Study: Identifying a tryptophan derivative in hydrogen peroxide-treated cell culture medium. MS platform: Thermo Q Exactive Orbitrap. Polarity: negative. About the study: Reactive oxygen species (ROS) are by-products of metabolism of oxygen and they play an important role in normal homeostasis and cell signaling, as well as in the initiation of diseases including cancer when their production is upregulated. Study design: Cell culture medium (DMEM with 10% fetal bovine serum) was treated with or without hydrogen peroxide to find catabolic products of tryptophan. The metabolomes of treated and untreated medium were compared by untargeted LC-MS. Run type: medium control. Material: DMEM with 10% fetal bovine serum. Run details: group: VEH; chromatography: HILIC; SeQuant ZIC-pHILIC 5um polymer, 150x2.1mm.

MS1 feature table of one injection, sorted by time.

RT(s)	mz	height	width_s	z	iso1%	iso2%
348	128.941	3.6e4	15	-	-	-
353	242.013	2.6e4	12	-	-	-
354	266.090	1.9e5	18	1	13	-
354	121.028	7.4e4	60	-	-	-
354	91.039	3.9e4	6	-	-	-
354	350.072	2.7e4	14	-	-	-
354	328.064	2.7e4	18	-	-	-
356	132.011	9.4e4	23	-	-	-
356	131.070	2.4e4	96	-	-	-
357	329.085	8.6e4	17	-	-	-
357	136.019	8.2e4	22	1	17	-
357	281.099	8.0e4	26	-	-	-
357	288.072	4.2e4	21	-	-	-
357	303.110	3.5e4	29	-	-	-
358	259.120	8.7e4	27	-	-	-
359	94.997	3.6e4	37	-	-	-
363	106.100	3.6e4	10	-	-	-
363	105.981	3.3e4	14	-	-	-
363	146.081	2.2e4	24	-	-	-
366	113.023	2.3e4	34	-	-	-
368	144.029	3.0e4	25	-	-	-
370	107.056	7.3e4	9	-	-	-
371	207.088	5.4e4	37	-	-	-
371	219.088	3.9e4	37	-	-	-
371	226.092	2.3e4	37	-	-	-
371	262.067	2.2e4	22	-	-	-
371	73.040	2.1e4	16	-	-	-
372	106.021	1.1e5	10	-	-	-
372	240.085	6.2e4	26	-	-	-
372	298.093	3.2e4	29	-	-	-
374	392.069	4.4e4	26	-	-	-
374	297.973	2.4e4	17	-	-	-
375	156.942	4.7e4	63	-	-	-
375	184.967	3.5e4	60	-	-	-
375	222.915	2.4e4	63	-	-	-
376	219.100	2.3e4	49	-	-	-
376	203.105	2.3e4	34	-	-	-
376	135.075	2.1e4	47	-	-	-
377	269.116	4.1e4	37	-	-	-
377	93.028	3.4e4	43	-	-	-
377	107.060	2.6e4	37	-	-	-
377	296.127	2.4e4	44	-	-	-
377	180.957	2.1e4	24	-	-	-
379	106.060	1.5e5	8	-	-	-
379	228.089	1.4e5	37	-	-	-
379	143.035	1.2e5	33	-	-	-
379	120.019	1.2e5	33	-	-	-
379	107.015	1.0e5	20	-	-	-
379	147.030	9.8e4	34	-	-	-
379	119.035	9.7e4	38	-	-	-
379	255.100	9.1e4	37	-	-	-
379	241.084	8.5e4	36	-	-	-
379	170.046	7.8e4	38	-	-	-
379	242.105	6.8e4	37	-	-	-
379	199.062	6.6e4	34	-	-	-
379	197.083	6.1e4	30	-	-	-
379	238.084	5.8e4	24	-	-	-
379	264.100	5.2e4	38	-	-	-
379	240.100	5.0e4	43	-	-	-
379	240.089	4.8e4	37	-	-	-
379	282.111	4.7e4	37	-	-	-
379	190.081	4.7e4	38	-	-	-
379	160.087	4.5e4	8	-	-	-
379	270.111	4.3e4	36	-	-	-
379	88.039	4.3e4	35	-	-	-
379	199.081	4.3e4	33	-	-	-
379	267.100	4.0e4	33	-	-	-
379	218.068	4.0e4	37	-	-	-
379	185.057	3.9e4	16	-	-	-
379	186.067	3.9e4	14	-	-	-
379	268.095	3.7e4	37	-	-	-
379	150.049	3.7e4	16	-	-	-
379	284.127	3.0e4	29	-	-	-
379	108.047	3.0e4	32	-	-	-
379	244.084	2.8e4	57	-	-	-
379	156.031	2.7e4	33	-	-	-
379	162.030	2.7e4	42	-	-	-
379	178.098	2.6e4	21	-	-	-
379	259.095	2.6e4	38	-	-	-
379	280.132	2.6e4	11	-	-	-
379	217.092	2.6e4	13	-	-	-
379	271.131	2.5e4	17	-	-	-
379	294.111	2.5e4	38	-	-	-
379	217.109	2.4e4	34	-	-	-
379	188.065	2.4e4	43	-	-	-
379	103.029	2.3e4	11	-	-	-
379	162.086	2.3e4	13	-	-	-
379	145.059	2.2e4	33	-	-	-
379	232.120	2.2e4	41	-	-	-
379	149.035	2.2e4	33	-	-	-
379	245.079	2.1e4	20	-	-	-
379	230.068	2.1e4	35	-	-	-
380	235.072	2.9e4	32	-	-	-
380	142.050	2.4e4	65	-	-	-
382	125.000	2.9e4	20	-	-	-
382	85.999	2.7e4	61	-	-	-
382	140.965	2.3e4	104	-	-	-
384	110.957	2.8e4	15	-	-	-
385	106.059	1.9e5	29	-	-	-
385	107.055	7.7e4	29	-	-	-
